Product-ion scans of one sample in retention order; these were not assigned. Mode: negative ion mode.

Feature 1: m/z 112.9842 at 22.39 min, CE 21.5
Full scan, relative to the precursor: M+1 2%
68.9942 100
112.9842 9

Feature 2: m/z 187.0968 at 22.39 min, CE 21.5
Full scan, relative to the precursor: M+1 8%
187.0968 100
125.0958 46
159.8927 23
158.8919 18
143.8978 16
142.8970 14
99.9242 3
143.0695 3
126.0992 2
115.9192 2
141.1264 2
116.9265 2
169.0862 2
125.0597 2
97.9619 1

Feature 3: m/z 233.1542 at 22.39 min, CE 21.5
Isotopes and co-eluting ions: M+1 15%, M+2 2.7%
233.1538 100
70.9863 4
188.9420 3
200.9386 2
201.9399 2
144.9512 1
128.9744 1
159.8925 1
129.8689 1

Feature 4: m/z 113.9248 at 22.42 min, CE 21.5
68.9942 100
113.9249 91
69.9976 87
97.9298 12
59.0487 4
57.0331 2

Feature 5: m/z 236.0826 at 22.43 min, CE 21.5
178.0401 100
176.0241 69
103.9186 29
91.9299 27
70.8913 25
174.0089 23
204.9391 22
70.8955 17
203.9400 15
236.0846 15
190.9269 11
135.9925 11
203.9005 10
168.8031 9
87.9241 8
214.0306 8
134.0093 8
177.7878 7
59.0592 7

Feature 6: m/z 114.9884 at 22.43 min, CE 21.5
99.9243 100
68.9942 44
70.0708 19
97.9296 12
114.9888 4
70.0667 4
71.0122 3
97.9243 2
113.0305 2

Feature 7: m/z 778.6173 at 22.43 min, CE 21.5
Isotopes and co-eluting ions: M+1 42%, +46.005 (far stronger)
112.9842 100
68.9942 12
645.4371 2
524.8603 2
351.2319 2
243.1186 2

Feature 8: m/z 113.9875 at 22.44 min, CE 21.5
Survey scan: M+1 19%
68.9942 100
69.9976 98
113.9876 20
97.9298 13
59.0487 4
57.0330 2

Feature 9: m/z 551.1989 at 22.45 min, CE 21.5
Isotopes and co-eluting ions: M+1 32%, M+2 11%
112.9842 100
68.9942 10

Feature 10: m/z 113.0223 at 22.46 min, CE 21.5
68.9942 100

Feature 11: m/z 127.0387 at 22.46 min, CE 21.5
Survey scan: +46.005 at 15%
83.0486 100
127.0390 50
87.8664 35
106.8889 31

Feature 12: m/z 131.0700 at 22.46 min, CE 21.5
113.9249 100
87.0435 64
99.9243 46
131.0701 44
85.0644 18

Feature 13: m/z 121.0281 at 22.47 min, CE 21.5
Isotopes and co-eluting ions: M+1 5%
121.0281 100
70.8906 4
70.8947 3
94.0283 3

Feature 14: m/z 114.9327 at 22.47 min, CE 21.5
114.9327 100
99.9243 56
68.9942 31
97.9299 12
70.8902 9
68.0634 2
78.9119 2
71.0123 2

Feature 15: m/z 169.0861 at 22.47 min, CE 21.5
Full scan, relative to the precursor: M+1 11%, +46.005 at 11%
125.0958 100
169.0860 41
71.0487 10
125.0595 8
97.0642 8
123.0801 4

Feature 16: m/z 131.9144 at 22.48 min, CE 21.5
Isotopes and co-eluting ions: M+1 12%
115.9193 100
99.9242 10
100.9320 5

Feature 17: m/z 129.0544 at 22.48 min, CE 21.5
85.0280 100
99.9243 43
129.0541 16

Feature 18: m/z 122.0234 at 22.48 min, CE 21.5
122.0235 100
94.0283 44
95.1169 7

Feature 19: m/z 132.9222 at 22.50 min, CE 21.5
115.9193 100
132.9222 17
100.9322 6
116.9194 4

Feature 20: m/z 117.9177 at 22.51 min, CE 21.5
99.9243 100
117.9177 36
100.9245 15
101.9227 3

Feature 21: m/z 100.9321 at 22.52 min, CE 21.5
100.9321 100
67.9505 1

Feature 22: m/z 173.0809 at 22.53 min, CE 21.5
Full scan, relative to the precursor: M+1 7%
173.0809 100
111.0801 55
129.8777 16
116.9271 12
99.9242 11
115.9192 9
59.0122 7
129.0909 6
99.0074 3
100.9323 3
127.1116 3
108.0667 3

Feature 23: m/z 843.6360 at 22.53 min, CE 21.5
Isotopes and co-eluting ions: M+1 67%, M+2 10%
803.6761 100
91.1207 81
200.7924 80
115.9194 73
131.9783 72

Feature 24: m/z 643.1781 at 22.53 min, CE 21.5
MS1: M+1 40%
158.9744 100
115.9193 57
100.9318 18
241.7225 4
242.0686 4
372.7888 4
116.9090 3

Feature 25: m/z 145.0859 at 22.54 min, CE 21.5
115.9193 100
100.9321 48
116.9194 10
101.0594 9
83.0486 8
101.9324 6
99.9243 5
145.0857 5
116.9272 5
99.0800 3

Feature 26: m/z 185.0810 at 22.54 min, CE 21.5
156.8938 100
140.8985 70
141.0910 68
185.0814 53
125.0961 16
123.0800 12
141.9033 9
138.8895 8
112.0997 7

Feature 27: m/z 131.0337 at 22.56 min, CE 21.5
113.9248 100
87.0437 53
131.0334 42
99.9243 39
85.0644 20
98.9381 9
59.0281 8
52.8938 7

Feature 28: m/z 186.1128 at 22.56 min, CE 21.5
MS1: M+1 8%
186.1127 100
125.0958 67
158.8920 15
142.8972 8
71.0529 8
71.0486 4
141.9036 3
142.0941 3
76.9281 2

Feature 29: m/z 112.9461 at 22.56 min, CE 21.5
68.9942 100

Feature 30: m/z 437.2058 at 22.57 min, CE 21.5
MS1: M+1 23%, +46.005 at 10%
112.9842 100
71.0193 15
68.9942 6
389.7711 3
341.9480 3
51.0780 3
74.9875 3

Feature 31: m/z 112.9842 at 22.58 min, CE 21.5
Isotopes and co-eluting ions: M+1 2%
68.9942 100
112.9842 9

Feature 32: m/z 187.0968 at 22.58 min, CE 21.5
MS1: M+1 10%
187.0968 100
125.0958 56
159.8927 13
158.8923 11
143.8976 10
142.8973 8
59.0122 3
126.0994 2
115.9193 2
99.9245 2
143.1069 2
143.0707 2
169.0874 1
106.8918 1

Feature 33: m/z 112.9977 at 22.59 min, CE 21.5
68.9942 100

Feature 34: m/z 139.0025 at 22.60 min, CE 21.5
139.0027 100
111.0075 91

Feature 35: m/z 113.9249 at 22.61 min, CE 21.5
68.9942 100
69.9976 87
113.9248 70
97.9298 9
59.0486 6
57.0330 3
83.9259 2

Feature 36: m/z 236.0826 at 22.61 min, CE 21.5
178.0395 100
176.0244 83
174.0083 31
236.0829 26
91.9298 22
204.9398 21
103.9187 17
190.9275 12
203.9398 12
107.9247 10
147.9044 8
62.0933 7
61.9859 7

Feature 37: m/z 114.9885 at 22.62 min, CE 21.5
99.9243 100
68.9942 51
97.9298 12
71.0123 5
102.9288 3
101.0170 3
71.0486 3
50.9391 3

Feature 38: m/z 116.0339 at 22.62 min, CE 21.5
99.9243 100
100.9245 5
73.0280 4

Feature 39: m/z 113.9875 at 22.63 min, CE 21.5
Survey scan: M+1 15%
68.9943 100
69.9976 91
113.9877 18
97.9299 10
57.0330 3
59.0486 3
70.0282 2

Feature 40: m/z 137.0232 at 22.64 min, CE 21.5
137.0231 100
93.0332 87
108.0205 12
50.0793 11

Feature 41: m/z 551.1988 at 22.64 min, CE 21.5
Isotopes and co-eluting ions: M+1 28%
112.9842 100
68.9941 12
435.0928 3
260.2986 3
470.1658 3

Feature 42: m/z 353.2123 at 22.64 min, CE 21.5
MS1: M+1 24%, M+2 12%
353.2123 100
70.5411 11
70.5453 10
115.8159 3
115.2074 3
194.7397 3
157.3755 3
61.2495 3

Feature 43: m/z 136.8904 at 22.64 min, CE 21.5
136.8905 100
93.0330 40
93.0446 6

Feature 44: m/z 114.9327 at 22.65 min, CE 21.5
114.9327 100
99.9243 60
68.9943 39
70.9297 11
97.9297 11
70.9260 4
69.9977 3
71.0488 3
69.9114 2
70.9239 2
96.1197 2

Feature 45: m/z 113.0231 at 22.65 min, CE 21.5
68.9942 100

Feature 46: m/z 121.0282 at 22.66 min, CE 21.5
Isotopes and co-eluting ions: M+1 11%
121.0282 100
70.8872 7
94.0284 4
70.8914 3
51.9932 2
113.0464 2

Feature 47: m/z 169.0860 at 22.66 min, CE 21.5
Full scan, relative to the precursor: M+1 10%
125.0958 100
169.0860 47
71.0486 12
125.0595 8
97.0640 4
151.1430 3
69.0334 3
101.9608 3
156.9296 3

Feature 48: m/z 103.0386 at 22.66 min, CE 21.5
57.0331 100
103.0385 28
59.0486 26
100.9243 26

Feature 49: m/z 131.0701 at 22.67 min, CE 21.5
87.0435 100
113.9248 97
131.0700 64
99.9243 48
85.0643 44
69.0330 14
59.0121 13
113.0223 11

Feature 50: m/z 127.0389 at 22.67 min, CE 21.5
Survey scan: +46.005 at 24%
83.0488 100
127.0390 54
115.0100 29
75.9430 28

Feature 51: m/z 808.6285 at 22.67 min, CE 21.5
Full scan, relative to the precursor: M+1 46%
112.9842 100
68.9942 11

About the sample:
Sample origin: Solanum lycopersicum
Instrument: Thermo Q Exactive Plus Orbitrap
Material: roots
Method: C30 reversed phase, negative mode
Strain: Moneymaker
Treatment: hypoxia (48 h waterlogging)
Extract: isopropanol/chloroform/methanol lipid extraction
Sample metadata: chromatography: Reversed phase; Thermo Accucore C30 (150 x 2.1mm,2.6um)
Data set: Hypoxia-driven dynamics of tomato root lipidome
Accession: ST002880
